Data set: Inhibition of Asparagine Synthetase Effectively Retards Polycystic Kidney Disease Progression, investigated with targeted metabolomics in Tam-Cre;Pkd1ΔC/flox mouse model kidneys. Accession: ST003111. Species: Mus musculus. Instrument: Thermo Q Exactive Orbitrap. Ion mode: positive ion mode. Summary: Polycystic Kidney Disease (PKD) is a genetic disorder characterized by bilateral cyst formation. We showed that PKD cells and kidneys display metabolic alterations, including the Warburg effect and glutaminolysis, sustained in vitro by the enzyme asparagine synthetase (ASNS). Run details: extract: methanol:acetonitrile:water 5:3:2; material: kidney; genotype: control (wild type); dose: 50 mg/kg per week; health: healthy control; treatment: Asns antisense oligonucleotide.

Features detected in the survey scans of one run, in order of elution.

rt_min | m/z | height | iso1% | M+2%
0.87 | 229.155 | 1.1e6 | 12 | -
0.87 | 129.018 | 8.4e5 | - | -
0.87 | 175.024 | 5.3e5 | - | -
0.87 | 230.990 | 5.1e5 | - | -
0.87 | 308.081 | 4.5e5 | 21 | -
0.87 | 193.034 | 4.5e5 | - | -
0.87 | 147.029 | 4.4e5 | - | -
0.87 | 212.008 | 4.0e5 | - | -
0.87 | 409.019 | 3.1e5 | - | -
0.87 | 188.092 | 2.5e5 | - | -
0.87 | 613.159 | 2.3e5 | - | -
0.87 | 407.043 | 2.2e5 | - | -
0.87 | 220.129 | 2.2e5 | - | -
0.87 | 160.060 | 2.1e5 | - | -
0.87 | 143.034 | 2.0e5 | - | -
0.87 | 139.050 | 2.0e5 | - | -
0.87 | 248.149 | 2.0e5 | - | -
0.87 | 290.135 | 2.0e5 | - | -
0.87 | 290.978 | 2.0e5 | - | -
0.87 | 353.112 | 1.9e5 | - | -
0.87 | 291.976 | 1.9e5 | - | -
0.87 | 442.976 | 1.8e5 | - | -
0.87 | 371.604 | 1.8e5 | - | -
0.87 | 285.985 | 1.6e5 | - | -
0.87 | 139.003 | 1.6e5 | - | -
0.87 | 219.966 | 1.5e5 | - | -
0.87 | 294.118 | 1.4e5 | - | -
0.87 | 441.978 | 1.4e5 | - | -
0.87 | 168.066 | 1.4e5 | - | -
0.87 | 393.983 | 1.4e5 | - | -
0.87 | 318.120 | 1.3e5 | - | -
0.87 | 157.021 | 1.3e5 | - | -
0.87 | 436.985 | 1.2e5 | - | -
0.88 | 130.050 | 1.9e6 | 5 | -
0.88 | 271.140 | 1.7e6 | 10 | -
0.88 | 267.134 | 1.3e6 | 12 | -
0.88 | 242.982 | 1.2e6 | 8 | -
0.88 | 153.041 | 1.0e6 | - | -
0.88 | 136.076 | 7.3e5 | - | -
0.88 | 160.133 | 6.6e5 | - | -
0.88 | 218.113 | 6.3e5 | - | -
0.88 | 285.102 | 5.8e5 | - | -
0.88 | 160.108 | 5.8e5 | - | -
0.88 | 208.064 | 5.6e5 | - | -
0.88 | 114.055 | 5.1e5 | - | -
0.88 | 305.128 | 4.8e5 | - | -
0.88 | 201.087 | 4.5e5 | - | -
0.88 | 162.076 | 3.8e5 | - | -
0.88 | 157.013 | 3.5e5 | - | -
0.88 | 308.021 | 3.3e5 | - | -
0.88 | 335.977 | 3.3e5 | - | -
0.88 | 176.055 | 3.2e5 | - | -
0.88 | 158.118 | 3.0e5 | - | -
0.88 | 241.155 | 2.9e5 | - | -
0.88 | 233.113 | 2.5e5 | - | -
0.88 | 206.048 | 2.5e5 | - | -
0.88 | 213.123 | 2.5e5 | - | -
0.88 | 269.088 | 2.3e5 | - | -
0.88 | 345.093 | 2.2e5 | - | -
0.88 | 145.513 | 2.1e5 | - | -
0.88 | 297.144 | 2.0e5 | - | -
0.88 | 219.134 | 2.0e5 | - | -
0.88 | 319.066 | 1.9e5 | - | -
0.88 | 308.515 | 1.8e5 | - | -
0.88 | 224.059 | 1.8e5 | - | -
0.88 | 174.124 | 1.8e5 | - | -
0.88 | 353.134 | 1.7e5 | - | -
0.88 | 206.102 | 1.7e5 | - | -
0.88 | 158.045 | 1.7e5 | - | -
0.88 | 328.983 | 1.5e5 | - | -
0.88 | 374.108 | 1.5e5 | - | -
0.88 | 119.049 | 1.5e5 | - | -
0.88 | 174.076 | 1.4e5 | - | -
0.88 | 292.096 | 1.4e5 | - | -
0.88 | 170.081 | 1.4e5 | - | -
0.88 | 140.034 | 1.4e5 | - | -
0.88 | 167.074 | 1.3e5 | - | -
0.88 | 435.977 | 1.2e5 | - | -
0.88 | 232.118 | 1.2e5 | - | -
0.88 | 245.077 | 1.2e5 | - | -
0.88 | 198.037 | 1.2e5 | - | -
0.88 | 262.998 | 1.2e5 | - | -
0.88 | 407.031 | 1.2e5 | - | -
0.88 | 186.022 | 1.1e5 | - | -
0.88 | 159.076 | 1.1e5 | - | -
0.88 | 233.150 | 1.1e5 | - | -
0.88 | 190.071 | 4.7e5 | - | -
0.88 | 147.044 | 3.1e5 | - | -
0.88 | 229.118 | 2.7e5 | - | -
0.88 | 264.054 | 1.7e5 | - | -
0.88 | 247.129 | 1.5e5 | - | -
0.88 | 172.060 | 1.4e5 | - | -
0.89 | 212.053 | 2.0e5 | - | -
0.89 | 176.092 | 1.7e5 | - | -
0.89 | 90.008 | 1.4e5 | - | -
0.89 | 159.149 | 1.4e5 | - | -
0.89 | 291.951 | 1.1e5 | - | -
0.89 | 205.064 | 1.1e5 | - | -
0.89 | 203.103 | 2.2e5 | - | -
0.90 | 132.098 | 1.9e5 | - | -
0.90 | 188.055 | 2.2e5 | - | -
0.91 | 100.011 | 6.1e5 | - | -
0.91 | 110.522 | 1.2e5 | - | -
0.91 | 190.988 | 2.1e5 | - | -
0.91 | 214.004 | 1.2e5 | - | -
0.91 | 210.037 | 1.1e5 | - | -
0.91 | 170.982 | 1.1e5 | - | -
0.92 | 172.977 | 1.9e6 | - | -
0.92 | 534.327 | 1.9e5 | 32 | -
0.92 | 154.050 | 1.2e5 | - | -
0.92 | 142.966 | 1.1e5 | - | -
0.92 | 158.961 | 7.2e5 | - | -
0.93 | 126.972 | 1.6e5 | - | -
0.94 | 176.038 | 2.0e5 | - | -
0.94 | 90.008 | 1.5e5 | - | -
0.96 | 110.522 | 1.2e5 | - | -
0.98 | 184.060 | 7.7e5 | - | -
0.98 | 154.990 | 5.4e5 | - | -
0.98 | 90.009 | 1.5e5 | - | -
1.01 | 239.100 | 1.1e5 | - | -
1.01 | 168.063 | 1.3e5 | - | -
1.02 | 162.058 | 2.4e5 | - | -
1.02 | 132.099 | 1.9e5 | - | -
1.02 | 146.081 | 2.3e5 | - | -
1.02 | 170.045 | 1.9e5 | - | -
1.02 | 133.099 | 1.1e5 | - | -
1.03 | 217.118 | 4.0e5 | - | -
1.03 | 132.105 | 2.0e5 | - | -
1.03 | 110.522 | 1.5e5 | - | -
1.03 | 86.060 | 1.1e5 | - | -
1.03 | 302.172 | 3.0e5 | 22 | -
1.03 | 464.081 | 1.3e5 | - | -
1.03 | 119.086 | 6.1e5 | - | -
1.03 | 132.105 | 1.8e5 | - | -
1.03 | 612.128 | 1.3e5 | 30 | -
1.04 | 469.106 | 2.1e5 | 19 | -
1.04 | 203.139 | 1.4e5 | - | -
1.04 | 215.139 | 1.1e5 | - | -
1.05 | 218.139 | 4.8e5 | 9 | -
1.05 | 352.190 | 1.5e5 | - | -
1.05 | 184.060 | 8.5e5 | - | -
1.05 | 328.088 | 1.3e5 | 28 | -
1.06 | 154.050 | 2.4e5 | - | -
1.06 | 655.170 | 2.0e5 | 30 | -
1.06 | 262.165 | 1.5e5 | - | -
1.07 | 153.066 | 1.5e6 | 8 | -
1.08 | 232.980 | 1.3e5 | - | -
1.08 | 221.092 | 1.1e5 | - | -
1.10 | 285.156 | 1.3e5 | - | -
1.11 | 83.060 | 1.5e5 | - | -
1.12 | 298.115 | 2.8e5 | 15 | -
1.12 | 99.014 | 5.0e5 | - | -
1.12 | 90.009 | 2.1e5 | - | -
1.12 | 217.044 | 1.5e5 | - | -
1.12 | 216.052 | 2.8e5 | - | -
1.12 | 102.034 | 2.6e5 | - | -
1.13 | 94.045 | 1.5e5 | - | -
1.15 | 110.020 | 2.0e6 | - | -
1.16 | 190.017 | 2.6e5 | - | -
1.17 | 82.537 | 4.6e5 | - | -
1.21 | 121.065 | 4.3e5 | - | -
1.21 | 131.974 | 3.2e5 | - | -
1.21 | 234.947 | 2.2e5 | - | -
1.21 | 91.006 | 1.4e5 | - | -
1.21 | 91.505 | 1.3e5 | - | -
1.21 | 77.999 | 2.7e5 | - | -
1.22 | 99.512 | 1.8e6 | - | -
1.22 | 81.521 | 3.4e5 | - | -
1.23 | 101.096 | 1.4e5 | - | -
1.25 | 110.020 | 1.8e6 | - | -
1.25 | 110.522 | 2.0e5 | - | -
1.26 | 166.082 | 1.2e5 | - | -
1.29 | 367.150 | 1.6e5 | - | -
1.31 | 99.531 | 1.5e5 | - | -
1.32 | 167.090 | 1.2e6 | - | -
1.33 | 100.510 | 7.8e5 | - | -
1.33 | 100.014 | 1.3e5 | - | -
1.33 | 70.013 | 1.4e5 | - | -
1.34 | 84.081 | 1.9e5 | - | -
1.35 | 79.018 | 2.2e5 | - | -
1.35 | 297.082 | 1.7e5 | - | -
1.35 | 101.509 | 1.2e5 | - | -
1.37 | 173.128 | 7.4e5 | - | -
1.37 | 195.110 | 1.4e5 | - | -
1.37 | 112.528 | 2.9e5 | - | -
1.38 | 110.020 | 1.8e6 | - | -
1.38 | 166.081 | 1.3e5 | - | -
1.38 | 68.993 | 1.4e5 | - | -
1.40 | 186.956 | 1.2e6 | - | -
1.40 | 90.526 | 1.0e6 | - | -
1.40 | 171.993 | 5.7e5 | - | -
1.40 | 112.018 | 5.3e5 | - | -
1.40 | 130.967 | 3.7e5 | - | -
1.40 | 184.986 | 3.6e5 | - | -
1.40 | 195.993 | 1.3e5 | - | -
1.42 | 158.003 | 4.6e5 | 5 | -
1.42 | 149.060 | 1.2e5 | - | -
1.43 | 110.020 | 1.8e6 | - | -
1.43 | 182.985 | 1.4e6 | - | -
1.43 | 118.086 | 5.4e5 | - | -
